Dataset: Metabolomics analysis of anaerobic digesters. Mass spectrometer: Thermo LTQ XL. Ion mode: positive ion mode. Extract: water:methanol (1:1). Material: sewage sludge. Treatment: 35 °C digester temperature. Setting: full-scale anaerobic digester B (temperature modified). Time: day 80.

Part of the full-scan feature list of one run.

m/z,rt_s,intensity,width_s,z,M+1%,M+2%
239.043,710,4.1e4,12,-,-,-
233.035,710,3.3e4,16,-,-,-
255.017,710,2.1e4,7,-,-,-
321.046,710,1.6e4,10,-,-,-
316.919,710,1.2e4,11,-,-,-
368.052,711,1.3e4,17,-,-,-
276.902,711,1.3e4,14,-,-,-
195.079,712,3.0e5,15,-,-,-
214.084,712,1.5e4,12,-,-,-
551.354,712,1.3e4,15,-,-,-
342.931,712,1.2e4,9,-,-,-
76.075,712,1.1e4,21,-,-,-
212.106,712,3.0e4,18,-,-,-
65.012,712,1.6e4,15,-,-,-
77.070,712,1.2e4,7,-,-,-
82.945,714,2.1e4,10,-,-,-
164.107,714,1.8e4,10,-,-,-
197.075,714,9.2e3,9,-,-,-
96.921,715,5.6e4,71,-,-,-
324.062,715,1.5e4,18,-,-,-
459.137,715,1.5e4,13,-,-,-
382.950,715,1.1e4,5,-,-,-
136.941,716,1.2e4,9,-,-,-
286.107,717,3.4e4,19,-,-,-
288.117,717,2.5e4,53,-,-,-
308.110,717,9.1e3,7,-,-,-
82.026,718,3.9e4,32,-,-,-
120.964,718,3.0e4,11,-,-,-
268.103,718,2.7e4,28,-,-,-
106.971,718,1.9e4,11,-,-,-
77.071,718,1.1e4,9,-,-,-
196.083,718,9.7e3,14,-,-,-
286.098,719,1.1e4,6,-,-,-
78.955,720,1.1e4,7,-,-,-
81.987,721,6.8e4,57,-,-,-
74.096,722,4.6e4,15,-,-,-
101.071,722,2.8e4,9,-,-,-
331.081,722,2.2e4,10,-,-,-
288.117,723,2.8e4,6,-,-,-
144.927,723,2.0e4,46,-,-,-
79.991,723,1.3e4,5,-,-,-
276.901,723,1.2e4,7,-,-,-
326.067,724,5.8e4,24,-,-,-
268.097,724,3.9e4,3,-,-,-
463.303,724,2.9e4,18,-,-,-
426.987,724,2.3e4,17,-,-,-
265.112,724,1.2e4,16,-,-,-
442.962,724,1.2e4,23,-,-,-
146.093,724,1.1e4,11,-,-,-
277.062,724,1.0e4,11,-,-,-
382.028,725,1.7e4,20,-,-,-
114.091,725,1.4e4,10,-,-,-
194.679,725,1.1e4,28,-,-,-
376.932,726,8.1e3,8,-,-,-
180.894,727,1.5e4,13,-,-,-
121.970,727,1.4e4,9,-,-,-
601.188,727,1.4e4,53,-,-,-
106.996,727,1.0e4,7,-,-,-
98.919,729,1.8e4,30,-,-,-
121.974,729,1.1e4,12,-,-,-
165.109,730,4.5e4,29,-,-,-
138.938,730,4.1e4,59,-,-,-
226.988,730,1.3e4,22,-,-,-
65.012,730,1.0e4,8,-,-,-
164.106,731,1.7e4,27,-,-,-
64.008,731,1.1e4,31,-,-,-
153.063,731,8.4e3,19,-,-,-
288.117,732,2.1e4,14,-,-,-
104.107,733,8.3e4,20,-,-,-
214.083,733,1.1e4,14,-,-,-
464.306,733,1.1e4,25,-,-,-
118.086,734,2.4e4,4,-,-,-
136.940,735,3.6e5,4,-,-,-
325.073,735,8.4e4,42,-,-,-
459.137,735,1.5e4,17,-,-,-
391.224,735,1.0e4,17,-,-,-
311.095,735,1.2e4,24,-,-,-
263.985,735,8.5e3,7,-,-,-
286.254,735,8.2e3,10,-,-,-
286.106,736,4.2e4,25,-,-,-
286.120,736,3.5e4,17,-,-,-
360.958,736,3.3e4,57,-,-,-
308.089,736,3.0e4,27,-,-,-
112.895,736,2.7e4,32,-,-,-
324.060,736,1.8e4,27,-,-,-
324.077,736,1.4e4,11,-,-,-
362.025,736,1.4e4,13,-,-,-
136.940,737,3.5e5,8,-,-,-
289.113,737,2.0e4,29,-,-,-
306.264,737,1.2e4,19,-,-,-
240.015,737,1.1e4,16,-,-,-
697.522,738,2.6e4,13,-,-,-
386.073,738,2.5e4,14,-,-,-
595.197,738,2.0e4,46,-,-,-
269.100,738,1.0e4,24,-,-,-
217.104,738,9.6e3,13,-,-,-
277.062,738,9.5e3,14,-,-,-
286.107,739,3.3e4,13,-,-,-
594.199,739,2.2e4,5,-,-,-
308.086,739,2.0e4,48,-,-,-
331.081,739,1.6e4,15,-,-,-
286.129,739,1.3e4,10,-,-,-
246.206,739,1.3e4,8,-,-,-
146.093,740,1.3e4,4,-,-,-
76.503,740,9.5e3,11,-,-,-
193.144,740,8.0e3,6,-,-,-
204.141,741,2.2e4,47,-,-,-
104.976,742,1.1e4,19,-,-,-
88.075,743,8.1e4,54,-,-,-
170.128,743,2.8e4,27,-,-,-
164.107,743,2.1e4,4,-,-,-
450.648,743,6.8e4,19,1,28,-
165.109,743,6.4e4,12,-,-,-
268.103,743,3.1e4,36,-,-,-
122.945,743,1.0e4,8,-,-,-
308.103,744,2.9e4,23,-,-,-
243.287,744,1.1e4,28,-,-,-
287.117,745,2.5e5,110,-,-,-
114.091,745,1.2e4,6,-,-,-
136.940,746,3.8e5,12,-,-,-
178.125,747,3.9e4,39,-,-,-
268.098,747,3.5e4,19,-,-,-
508.331,747,1.3e4,66,-,-,-
268.083,747,1.1e4,6,-,-,-
420.280,747,1.1e4,33,-,-,-
391.284,747,1.0e4,30,-,-,-
74.096,748,8.1e4,24,-,-,-
326.066,748,5.9e4,35,-,-,-
80.948,748,3.7e4,16,-,-,-
77.071,748,1.5e4,16,-,-,-
288.110,749,1.6e5,113,-,-,-
594.203,749,2.8e4,18,-,-,-
458.347,749,1.5e4,24,-,-,-
150.094,749,1.2e4,11,-,-,-
384.025,749,1.1e4,28,-,-,-
324.077,750,1.3e4,25,-,-,-
64.015,751,6.8e4,6,-,-,-
366.054,751,2.9e4,65,-,-,-
473.841,751,2.6e4,5,-,-,-
288.117,751,2.3e4,16,-,-,-
610.178,751,1.5e4,14,-,-,-
473.339,751,2.5e4,10,-,-,-
269.100,751,9.8e3,10,-,-,-
546.398,751,9.3e3,6,-,-,-
165.109,752,4.7e4,4,-,-,-
464.306,752,1.4e4,13,-,-,-
593.703,752,1.4e4,8,-,-,-
458.635,753,2.8e4,43,2,63,-
308.090,753,2.3e4,18,-,-,-
286.121,754,3.8e4,58,-,-,-
268.096,754,2.6e4,12,-,-,-
286.099,754,1.6e4,11,-,-,-
256.973,754,1.4e4,22,-,-,-
286.128,754,1.3e4,13,-,-,-
153.063,754,1.1e4,8,-,-,-
136.940,755,3.6e5,39,-,-,-
165.109,755,6.2e4,4,-,-,-
507.328,756,3.7e4,37,-,-,-
173.078,756,8.1e3,6,-,-,-
81.987,757,6.7e4,63,-,-,-
451.150,757,1.4e4,7,-,-,-
124.094,757,1.0e4,7,-,-,-
128.953,757,8.5e3,4,-,-,-
346.163,758,1.7e4,43,-,-,-
114.091,758,1.5e4,21,-,-,-
192.141,760,8.6e4,48,-,-,-
524.305,760,1.2e4,14,-,-,-
376.932,760,1.0e4,9,-,-,-
288.117,761,2.7e4,12,-,-,-
80.948,761,2.4e4,15,-,-,-
611.355,761,1.3e4,67,-,-,-
344.167,762,2.8e5,49,1,10,-
165.109,762,6.8e4,5,-,-,-
268.097,762,3.7e4,16,-,-,-
286.106,762,3.1e4,27,-,-,-
268.095,762,2.2e4,6,-,-,-
61.047,762,1.2e4,9,-,-,-
610.176,762,1.1e4,11,-,-,-
234.917,762,9.1e3,19,-,-,-
240.015,763,1.1e4,4,-,-,-
308.101,765,3.2e4,5,-,-,-
286.128,765,1.1e4,27,-,-,-
158.996,766,4.6e4,26,-,-,-
164.106,766,3.0e4,10,-,-,-
502.373,766,1.7e4,29,-,-,-
98.918,766,1.5e4,24,-,-,-
178.125,766,5.3e4,22,-,-,-
382.028,766,2.7e4,16,-,-,-
82.026,766,2.3e4,35,-,-,-
459.634,766,1.1e4,16,-,-,-
217.104,766,9.2e3,50,-,-,-
165.109,767,8.0e4,9,-,-,-
77.071,767,1.7e4,11,-,-,-
327.071,767,9.6e3,11,-,-,-
241.049,767,8.1e3,6,-,-,-
88.075,769,9.0e4,25,-,-,-
308.089,769,1.6e4,12,-,-,-
459.138,769,1.2e4,9,-,-,-
288.202,769,1.1e4,17,-,-,-
179.035,769,1.0e4,20,-,-,-
325.073,770,8.0e4,51,-,-,-
308.102,770,2.9e4,10,-,-,-
112.896,770,1.8e4,11,-,-,-
214.083,770,1.3e4,21,-,-,-
402.047,770,1.3e4,8,-,-,-
455.347,770,1.1e4,7,-,-,-
375.250,770,1.0e4,15,-,-,-
328.063,770,9.4e3,8,-,-,-
414.321,772,1.0e4,20,-,-,-
82.945,772,8.8e3,4,-,-,-
171.149,773,4.7e4,78,-,-,-
146.093,773,1.5e4,24,-,-,-
192.141,774,1.0e5,89,-,-,-
153.090,774,8.2e3,26,-,-,-
326.067,774,5.5e4,35,-,-,-
96.922,774,4.1e4,7,-,-,-
212.086,774,3.0e4,38,-,-,-
466.622,774,1.2e4,8,-,-,-
77.071,775,1.6e4,10,-,-,-
165.109,776,9.7e4,12,-,-,-
170.128,776,3.5e4,55,-,-,-
268.097,776,3.2e4,9,-,-,-
112.895,776,2.8e4,36,-,-,-
288.117,776,2.0e4,44,-,-,-
300.946,776,1.3e4,22,-,-,-
122.945,776,8.1e3,12,-,-,-
451.149,777,2.1e4,17,-,-,-
594.205,777,1.9e4,20,-,-,-
124.086,777,8.3e3,12,-,-,-
146.094,781,1.4e4,5,-,-,-
391.284,781,1.1e4,4,-,-,-
82.026,782,1.8e4,20,-,-,-
311.095,782,1.7e4,21,-,-,-
455.347,782,1.1e4,18,-,-,-
165.013,782,8.3e4,23,-,-,-
268.103,782,3.3e4,20,-,-,-
406.073,782,1.5e4,15,-,-,-
289.113,782,1.5e4,31,-,-,-
420.280,782,1.1e4,44,-,-,-
194.692,782,1.1e4,28,-,-,-
286.122,783,2.5e4,12,-,-,-
80.947,783,1.5e4,15,-,-,-
199.180,783,8.4e3,9,-,-,-
326.067,784,5.2e4,12,-,-,-
96.921,784,4.7e4,57,-,-,-
611.355,784,1.1e4,12,-,-,-
158.984,784,8.8e3,16,-,-,-
274.274,785,1.0e4,36,-,-,-
222.152,786,1.6e4,29,-,-,-
325.049,786,9.0e3,11,-,-,-
165.109,787,1.3e5,6,-,-,-
449.216,788,2.7e4,43,-,-,-
568.331,788,1.4e4,12,-,-,-
325.072,789,6.1e4,16,-,-,-
345.170,789,2.1e4,21,-,-,-
240.015,789,1.0e4,25,-,-,-
98.975,789,9.2e3,10,-,-,-
82.945,789,8.8e3,9,-,-,-
60.057,789,8.4e3,5,-,-,-
59.061,790,3.9e4,4,-,-,-
82.026,790,1.4e4,25,-,-,-
74.096,790,1.1e5,42,-,-,-
178.125,790,5.1e4,61,-,-,-
136.940,791,3.3e5,22,-,-,-
286.108,791,4.0e4,22,-,-,-
364.091,791,3.5e4,71,-,-,-
324.063,791,1.8e4,4,-,-,-
308.090,791,1.7e4,9,-,-,-
308.102,791,1.5e4,6,-,-,-
243.287,791,1.1e4,31,-,-,-
241.049,791,9.6e3,12,-,-,-
305.157,791,8.7e3,9,-,-,-
114.892,791,8.2e3,10,-,-,-
140.001,792,1.0e5,39,-,-,-
286.121,792,3.2e4,35,-,-,-
104.107,792,2.9e4,19,-,-,-
150.094,792,1.8e4,40,-,-,-
193.144,792,1.4e4,13,-,-,-
267.171,792,1.1e4,6,-,-,-
261.130,792,9.0e3,12,-,-,-
398.002,792,8.8e3,10,-,-,-
164.106,793,4.0e4,6,-,-,-
60.044,793,1.1e4,9,-,-,-
466.623,793,9.6e3,8,-,-,-
104.993,793,9.5e3,4,-,-,-
165.109,794,1.2e5,9,-,-,-
164.106,794,4.4e4,13,-,-,-
242.087,794,1.5e4,15,-,-,-
206.046,794,1.3e4,16,-,-,-
80.948,795,1.4e4,11,-,-,-
419.276,796,4.0e4,16,-,-,-
551.353,796,1.9e4,12,-,-,-
326.066,797,4.4e4,19,-,-,-
180.987,797,2.0e4,9,-,-,-
64.017,797,9.1e3,12,-,-,-
158.985,797,8.6e3,12,-,-,-
464.305,798,1.3e4,28,-,-,-
370.295,798,1.1e4,36,-,-,-
59.060,798,2.5e4,5,-,-,-
193.142,798,8.6e3,16,-,-,-
480.279,798,8.4e3,8,-,-,-
112.895,799,2.7e4,29,-,-,-
59.066,799,8.4e3,8,-,-,-
176.139,800,2.9e4,20,-,-,-
463.301,801,3.3e4,55,-,-,-
138.938,801,1.7e4,6,-,-,-
268.098,801,1.5e4,8,-,-,-
123.091,802,4.1e5,32,-,-,-
546.398,802,1.1e4,30,-,-,-
214.083,802,9.1e3,7,-,-,-
146.093,803,1.9e4,11,-,-,-
274.273,804,1.3e4,10,-,-,-
118.086,806,1.9e4,7,-,-,-
217.104,806,9.0e3,9,-,-,-
406.072,807,8.4e3,9,-,-,-
414.321,807,1.5e4,26,-,-,-
164.079,807,1.4e4,35,-,-,-
146.094,807,1.4e4,11,-,-,-
114.893,807,1.2e4,20,-,-,-
164.140,807,1.2e4,26,-,-,-
165.109,808,1.5e5,11,-,-,-
325.072,808,4.9e4,13,-,-,-
222.152,808,9.9e3,12,-,-,-
326.067,809,4.1e4,10,-,-,-
80.947,809,1.6e4,19,-,-,-
98.975,809,1.3e4,8,-,-,-
305.157,809,1.0e4,12,-,-,-
77.071,810,2.1e4,8,-,-,-
391.284,810,1.6e4,20,-,-,-
123.091,811,3.6e5,10,-,-,-
118.086,811,3.6e4,66,-,-,-
268.096,811,3.1e4,13,-,-,-
287.116,812,1.4e5,46,-,-,-
164.102,813,2.0e4,12,-,-,-
246.206,813,1.2e4,5,-,-,-
179.034,813,8.7e3,5,-,-,-
212.087,814,1.6e4,32,-,-,-
114.091,814,1.5e4,60,-,-,-
284.084,814,1.4e4,35,-,-,-
117.113,814,1.1e4,18,-,-,-
222.004,815,8.8e4,49,-,-,-
98.975,815,1.9e4,11,-,-,-
183.046,815,1.8e4,6,-,-,-
200.012,815,1.1e4,6,-,-,-
286.083,815,9.6e3,9,-,-,-
146.099,815,8.3e3,7,-,-,-
338.967,816,1.1e5,110,-,-,-
131.117,816,9.2e4,15,-,-,-
198.950,816,2.0e4,24,-,-,-
200.016,816,1.6e4,6,-,-,-
480.279,816,9.6e3,11,-,-,-
200.018,817,3.7e4,8,1,21,-
104.107,817,2.5e4,21,-,-,-
204.141,817,1.6e4,39,-,-,-
324.061,817,1.1e4,16,-,-,-
261.130,817,1.0e4,6,-,-,-
278.955,818,8.6e4,49,-,-,-
256.952,818,1.0e4,4,-,-,-
158.996,819,4.0e5,7,-,-,-
81.987,819,5.8e4,21,-,-,-
204.015,819,4.4e4,52,-,-,-
240.015,819,2.4e4,51,-,-,-
213.934,819,1.2e4,10,-,-,-
197.955,819,1.2e4,17,-,-,-
261.047,819,1.1e4,5,-,-,-
305.087,819,9.8e3,7,-,-,-
200.027,820,4.5e4,9,-,-,-
611.354,820,1.3e4,33,-,-,-
82.026,820,1.3e4,12,-,-,-
356.472,820,1.0e4,4,-,-,-
218.033,821,4.0e5,23,-,-,-
165.109,821,2.3e5,16,-,-,-
104.107,821,2.0e4,5,-,-,-
496.956,821,1.7e4,46,-,-,-
118.086,821,1.6e4,10,-,-,-
262.041,821,1.1e4,6,-,-,-
339.971,821,1.1e4,36,-,-,-
200.008,821,8.2e3,6,-,-,-
200.028,822,2.5e4,13,-,-,-
436.944,822,2.0e4,19,-,-,-
261.047,822,1.2e4,5,-,-,-
257.968,822,1.0e4,14,-,-,-
158.982,822,8.4e3,13,-,-,-
325.072,822,3.1e4,26,-,-,-
200.014,822,2.0e4,18,-,-,-
197.960,822,1.6e4,12,-,-,-
159.999,822,1.5e4,34,-,-,-
311.095,822,1.3e4,11,-,-,-
218.974,822,9.7e3,11,-,-,-
167.110,822,9.4e3,12,-,-,-
384.082,823,3.8e4,50,-,-,-
286.120,823,3.7e4,8,-,-,-
82.026,823,1.7e4,10,-,-,-
301.983,823,9.7e3,5,-,-,-
590.425,823,9.7e3,13,-,-,-
200.105,823,8.6e3,19,-,-,-
194.696,823,8.3e3,28,-,-,-
101.071,824,3.5e4,7,-,-,-
420.970,824,1.8e4,14,-,-,-
508.332,824,1.2e4,18,-,-,-
